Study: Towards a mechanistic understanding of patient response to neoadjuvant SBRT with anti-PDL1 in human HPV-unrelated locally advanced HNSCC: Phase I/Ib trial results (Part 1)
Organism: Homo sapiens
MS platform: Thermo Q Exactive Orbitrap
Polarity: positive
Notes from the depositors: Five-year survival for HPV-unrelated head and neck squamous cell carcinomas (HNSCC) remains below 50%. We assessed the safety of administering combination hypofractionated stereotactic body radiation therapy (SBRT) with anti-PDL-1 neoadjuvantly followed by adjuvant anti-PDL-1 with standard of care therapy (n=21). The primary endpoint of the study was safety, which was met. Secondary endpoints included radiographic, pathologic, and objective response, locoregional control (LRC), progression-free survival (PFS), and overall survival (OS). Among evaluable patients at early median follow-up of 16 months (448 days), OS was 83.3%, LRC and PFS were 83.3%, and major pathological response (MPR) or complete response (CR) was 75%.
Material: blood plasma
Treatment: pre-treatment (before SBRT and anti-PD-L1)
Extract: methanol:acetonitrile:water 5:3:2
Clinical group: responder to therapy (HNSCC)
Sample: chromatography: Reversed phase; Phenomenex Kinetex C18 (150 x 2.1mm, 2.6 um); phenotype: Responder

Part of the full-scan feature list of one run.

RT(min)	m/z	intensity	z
2.00	338.341	2.1e4	-
2.00	793.591	1.3e4	-
2.01	82.639	3.1e4	-
2.01	331.190	2.7e4	-
2.01	119.090	1.9e4	-
2.01	236.149	1.8e4	-
2.01	550.386	1.8e4	-
2.01	184.985	1.7e4	-
2.01	83.082	8.8e4	-
2.01	317.211	2.9e4	-
2.01	207.174	2.3e4	-
2.01	298.274	2.2e4	-
2.01	160.097	2.2e4	-
2.01	345.282	2.1e4	-
2.02	83.487	6.7e4	-
2.02	136.076	3.1e4	-
2.02	534.295	2.6e4	-
2.02	174.012	2.3e4	-
2.02	102.075	2.3e4	-
2.02	185.165	2.1e4	-
2.02	70.066	2.1e4	-
2.02	100.113	1.7e4	-
2.02	181.158	1.3e4	-
2.02	83.041	1.1e5	-
2.02	331.247	6.7e4	-
2.02	94.066	3.7e4	-
2.02	239.127	3.7e4	-
2.02	136.022	3.4e4	-
2.02	792.588	2.7e4	-
2.03	194.154	1.6e4	-
2.04	191.164	5.3e4	-
2.04	423.288	2.7e4	-
2.04	250.178	2.5e4	-
2.04	753.560	1.6e4	-
2.04	127.075	1.3e4	-
2.04	146.980	1.5e5	-
2.04	230.248	1.4e5	1
2.04	225.060	7.8e4	-
2.04	146.117	5.4e4	-
2.04	233.111	4.3e4	-
2.04	273.253	4.3e4	-
2.04	156.042	3.9e4	-
2.04	344.279	3.1e4	-
2.04	193.159	3.1e4	-
2.04	224.067	3.1e4	-
2.04	229.180	2.9e4	-
2.04	129.139	2.1e4	-
2.04	136.112	1.9e4	-
2.04	115.112	1.8e4	-
2.04	336.277	1.6e4	-
2.04	214.253	1.4e4	-
2.04	241.179	1.1e4	-
2.05	454.292	1.8e5	1
2.05	526.292	1.7e5	1
2.05	269.258	1.5e5	-
2.05	254.247	1.0e5	1
2.05	264.090	9.2e4	-
2.05	370.295	9.1e4	-
2.05	801.618	4.9e4	-
2.05	163.075	4.6e4	-
2.05	109.065	4.3e4	-
2.05	368.425	3.1e4	-
2.05	394.295	2.8e4	-
2.05	814.628	2.5e4	-
2.05	342.779	2.4e4	-
2.05	801.581	2.1e4	-
2.05	281.165	2.1e4	-
2.05	140.070	1.9e4	-
2.05	293.211	1.9e4	-
2.05	610.184	1.9e4	-
2.05	248.058	1.8e4	-
2.05	530.323	1.8e4	-
2.05	414.299	1.7e4	-
2.05	737.577	1.7e4	-
2.05	720.586	1.7e4	-
2.05	233.078	1.7e4	-
2.05	479.296	1.6e4	-
2.05	341.250	1.5e4	-
2.05	251.200	1.5e4	-
2.05	397.324	1.4e4	-
2.05	452.277	1.4e4	-
2.05	354.318	1.4e4	-
2.05	195.174	2.7e4	-
2.06	134.060	1.6e4	-
2.06	241.104	1.2e4	-
2.07	268.263	7.5e4	1
2.07	450.321	7.4e4	1
2.07	217.104	5.9e4	-
2.07	192.138	4.3e4	-
2.07	177.164	4.1e4	-
2.07	302.305	3.8e4	-
2.07	432.310	3.6e4	-
2.07	797.586	3.0e4	-
2.07	396.310	2.4e4	-
2.07	830.566	2.3e4	-
2.07	251.127	2.1e4	-
2.07	207.032	2.0e4	-
2.07	777.610	2.0e4	-
2.07	369.351	1.8e4	-
2.07	771.570	1.7e4	-
2.07	798.536	1.6e4	-
2.07	772.619	1.5e4	-
2.07	213.185	1.5e4	-
2.07	796.522	1.4e4	-
2.07	181.122	1.4e4	-
2.07	239.200	1.4e4	-
2.07	258.279	1.4e4	-
2.07	381.329	1.1e4	-
2.07	237.185	1.1e4	-
2.07	135.003	9.8e3	-
2.07	105.111	4.5e4	-
2.07	108.081	3.8e4	-
2.07	90.977	2.7e4	-
2.07	103.956	1.6e4	-
2.09	311.185	2.4e4	-
2.09	331.002	1.4e4	-
2.09	251.000	1.2e4	-
2.09	141.091	5.0e3	-
2.09	329.005	3.9e4	-
2.09	327.008	3.7e4	-
2.09	283.238	2.6e4	-
2.09	153.139	2.2e4	-
2.09	122.925	1.3e4	-
2.09	342.336	9.0e3	-
2.09	753.560	8.3e3	-
2.09	820.523	7.0e3	-
2.10	282.279	3.1e4	-
2.10	387.192	2.5e4	-
2.10	177.054	2.5e4	-
2.10	305.222	2.5e4	-
2.10	446.326	2.3e4	-
2.10	750.542	8.9e3	-
2.11	460.269	2.5e5	1
2.11	432.237	1.9e5	1
2.11	422.326	9.2e4	1
2.11	300.289	4.2e4	-
2.11	225.196	4.1e4	-
2.11	295.190	3.1e4	-
2.11	453.167	2.9e4	-
2.11	488.300	1.3e4	-
2.11	249.206	1.0e4	-
2.11	223.096	9.0e3	-
2.13	304.299	6.0e4	1
2.13	372.310	3.5e4	1
2.13	172.169	1.4e4	-
2.13	135.081	1.2e4	-
2.13	213.196	7.1e3	-
2.14	437.193	4.0e4	1
2.14	119.086	3.4e4	-
2.14	281.138	2.0e4	-
2.14	197.165	1.4e4	-
2.15	258.279	9.4e3	-
2.16	179.106	6.5e3	-
2.16	81.071	5.2e3	-
2.16	212.201	1.0e5	1
2.16	302.305	8.8e3	-
2.17	256.299	1.6e5	1
2.17	398.326	6.2e4	1
2.17	296.294	1.1e4	-
2.17	215.128	4.1e3	-
2.18	448.341	6.1e4	1
2.18	285.206	9.1e3	-
2.18	149.060	7.9e3	-
2.18	170.096	6.8e3	-
2.19	302.232	9.6e3	-
2.19	307.188	4.8e3	-
2.20	279.206	1.5e4	-
2.22	281.164	5.6e4	1
2.22	298.346	2.1e4	-
2.22	108.081	2.1e4	-
2.22	195.101	1.9e4	-
2.22	112.896	1.2e4	-
2.22	85.068	1.2e4	-
2.22	474.357	1.1e4	-
2.22	129.139	8.2e3	-
2.22	118.123	6.7e3	-
2.22	85.061	5.1e3	-
2.23	616.176	8.9e3	-
2.23	248.059	5.6e3	-
2.24	151.087	6.6e3	-
2.24	150.077	5.0e3	-
2.25	793.556	5.7e3	-
2.26	112.063	4.7e4	-
2.26	450.357	4.2e4	-
2.26	83.487	1.9e4	-
2.26	391.284	7.0e3	-
2.27	113.060	6.8e4	-
2.27	83.040	2.1e4	-
2.27	122.060	8.8e3	-
2.27	184.957	8.4e3	-
2.27	154.050	7.8e3	-
2.27	73.048	7.4e3	-
2.27	151.069	7.3e3	-
2.27	101.048	6.5e3	-
2.27	72.058	6.0e3	-
2.28	267.172	5.2e4	-
2.28	264.090	2.6e4	-
2.28	83.041	1.7e4	-
2.28	118.065	1.4e4	-
2.28	299.061	1.2e4	-
2.28	465.128	1.1e4	-
2.28	235.169	1.1e4	-
2.28	182.081	1.1e4	-
2.28	119.082	8.6e3	-
2.28	189.113	8.0e3	-
2.28	178.097	7.1e3	-
2.28	154.990	6.9e3	-
2.28	87.045	6.7e3	-
2.28	429.088	6.4e3	-
2.28	219.107	6.3e3	-
2.28	197.153	6.1e3	-
2.29	140.011	7.9e3	-
2.29	158.056	6.8e3	-
2.29	127.112	6.2e3	-
2.29	390.112	1.1e4	-
2.29	172.169	6.9e3	-
2.30	332.331	4.7e4	1
2.30	232.985	1.7e4	-
2.30	163.075	1.4e4	-
2.30	402.358	1.2e4	-
2.30	497.343	1.1e4	-
2.31	200.201	1.1e4	-
2.31	356.070	1.0e4	-
2.31	160.080	8.8e3	-
2.31	147.077	8.7e3	-
2.31	146.060	7.6e3	-
2.31	103.087	7.4e3	-
2.31	206.058	1.2e4	-
2.31	156.102	8.0e3	-
2.31	192.088	7.6e3	-
2.31	140.127	7.3e3	-
2.31	71.025	6.6e3	-
2.32	389.111	3.6e4	-
2.32	374.098	1.2e4	-
2.33	400.342	1.9e5	1
2.33	253.227	2.4e4	-
2.33	476.373	1.6e4	-
2.33	82.639	1.3e4	-
2.33	239.095	1.0e4	-
2.33	129.046	7.9e3	-
2.33	170.096	7.3e3	-
2.33	146.117	3.5e4	-
2.33	366.373	2.5e4	-
2.33	399.250	2.4e4	-
2.33	340.357	2.0e4	-
2.33	797.585	1.6e4	-
2.33	85.068	1.5e4	-
2.33	156.041	1.3e4	-
2.33	478.321	1.1e4	-
2.33	542.321	1.0e4	-
2.33	161.078	7.0e3	-
2.35	149.023	8.8e4	-
2.35	279.159	8.5e4	1
2.35	205.086	2.3e4	-
2.35	315.093	1.1e4	-
2.35	240.232	9.7e3	-
2.35	122.060	8.8e3	-
2.35	215.128	6.9e3	-
2.35	190.050	1.4e4	-
2.35	272.258	1.2e4	-
2.35	181.026	1.0e4	-
2.35	830.564	1.0e4	-
2.36	326.378	3.2e4	-
2.36	798.539	1.6e4	-
2.36	840.523	1.3e4	-
2.36	171.138	1.1e4	-
2.36	145.097	1.1e4	-
2.36	207.033	1.0e4	-
2.36	192.124	1.0e4	-
2.36	556.173	8.4e3	-
2.36	429.088	7.1e3	-
2.37	115.070	1.0e4	-
2.37	85.062	8.7e3	-
2.37	99.045	7.8e3	-
2.39	299.079	1.4e4	-
2.39	284.331	1.3e4	-
2.39	206.058	1.0e4	-
2.39	144.138	8.1e3	-
2.39	140.036	7.7e3	-
2.40	119.082	1.1e4	-
2.40	85.053	1.0e4	-
2.40	130.098	1.0e4	-
2.40	86.085	8.5e3	-
2.40	70.030	8.4e3	-
2.40	79.030	8.2e3	-
2.40	122.084	8.1e3	-
2.41	224.067	1.5e4	-
2.41	452.373	1.1e4	-
2.41	145.041	5.8e3	-
2.42	123.055	1.7e5	-
2.42	121.064	1.4e5	-
2.42	160.074	1.2e5	-
2.42	137.065	1.4e4	-
2.42	83.082	1.4e4	-
2.42	196.119	1.2e4	-
2.42	219.107	1.2e4	-
2.42	595.135	1.1e4	-
2.42	228.232	9.7e3	-
2.42	167.081	9.2e3	-
2.42	172.097	7.3e3	-
2.42	227.104	7.3e3	-
2.42	234.098	6.9e3	-
2.43	374.098	1.3e4	-
2.43	184.957	1.1e4	-
2.43	172.170	7.3e3	-
2.45	132.085	9.2e3	-
2.46	104.107	1.9e5	-
2.46	87.056	1.0e5	-
2.46	83.081	3.2e4	-
2.46	156.065	1.3e4	-
2.46	103.087	1.2e4	-
2.46	125.059	1.1e4	-
2.46	192.124	9.6e3	-
2.46	86.084	9.5e3	-
2.46	110.035	9.0e3	-
2.46	140.126	9.0e3	-
2.46	230.103	8.9e3	-
2.46	814.685	8.4e3	-
2.46	96.922	8.0e3	-
2.46	136.076	1.9e4	-
2.46	830.563	8.6e3	-
2.46	114.079	8.4e3	-
2.46	146.060	8.2e3	-
2.46	160.097	7.9e3	-
2.47	118.050	1.7e5	-
2.47	112.063	1.0e5	-
2.47	86.080	2.7e4	-
2.47	119.082	1.7e4	-
2.47	81.018	1.5e4	-
2.47	465.128	1.4e4	-
2.47	166.061	1.3e4	-
2.47	168.065	1.3e4	-
2.47	101.048	1.2e4	-
2.47	89.060	1.2e4	-
2.47	150.077	1.2e4	-
2.47	151.087	1.1e4	-
2.47	182.081	1.1e4	-
2.47	82.042	1.0e4	-
2.47	102.068	9.9e3	-
2.47	518.323	9.0e3	-
2.47	829.553	8.9e3	-
2.47	86.037	8.7e3	-
2.47	346.009	7.6e3	-
2.48	82.638	3.1e4	-
2.48	83.487	3.1e4	-
2.48	85.068	2.6e4	-
2.48	83.040	2.6e4	-
2.48	76.059	1.5e4	-
2.48	610.183	1.5e4	-
2.48	146.081	1.4e4	-
2.48	99.045	1.3e4	-
2.48	170.081	1.3e4	-
2.48	67.030	1.1e4	-
2.48	675.543	1.1e4	-
2.48	811.666	1.0e4	-
2.48	546.354	1.4e4	-
2.48	795.571	1.2e4	-
2.48	744.552	1.1e4	-
2.48	542.321	1.1e4	-
2.48	752.557	1.0e4	-
2.48	785.651	8.0e3	-
2.49	668.176	1.7e4	1
2.49	161.078	1.5e4	-
2.49	162.077	1.4e4	-
2.49	140.036	1.1e4	-
2.49	178.097	1.1e4	-
2.49	156.102	1.1e4	-
2.49	122.060	1.1e4	-
2.49	151.069	9.7e3	-
2.49	144.138	7.3e3	-
2.49	170.117	6.8e3	-
2.50	241.074	1.6e4	-
2.50	256.263	1.4e4	-
2.50	196.119	1.1e4	-
2.50	480.308	8.9e3	-
2.50	155.107	8.6e3	-
2.50	219.123	8.1e3	-
2.51	113.060	7.9e4	-
2.51	298.082	1.8e4	-
2.51	181.026	1.1e4	-
2.51	200.201	1.1e4	-
2.51	110.035	9.3e3	-
2.51	154.050	9.1e3	-
2.51	152.045	8.2e3	-
2.52	595.156	1.1e4	-
2.52	129.102	6.8e3	-
2.53	637.305	3.6e4	-
2.53	269.211	9.5e3	-
2.53	111.044	8.6e3	-
2.53	114.079	8.4e3	-
2.53	160.097	8.0e3	-
2.54	324.326	1.4e5	1
2.54	654.331	7.3e4	1
2.54	279.232	2.4e4	-
2.54	82.639	1.9e4	-
2.54	115.076	1.3e4	-
2.54	158.056	1.1e4	-
2.54	360.362	1.0e4	-
2.54	538.149	9.7e3	-
2.54	521.343	8.7e3	-
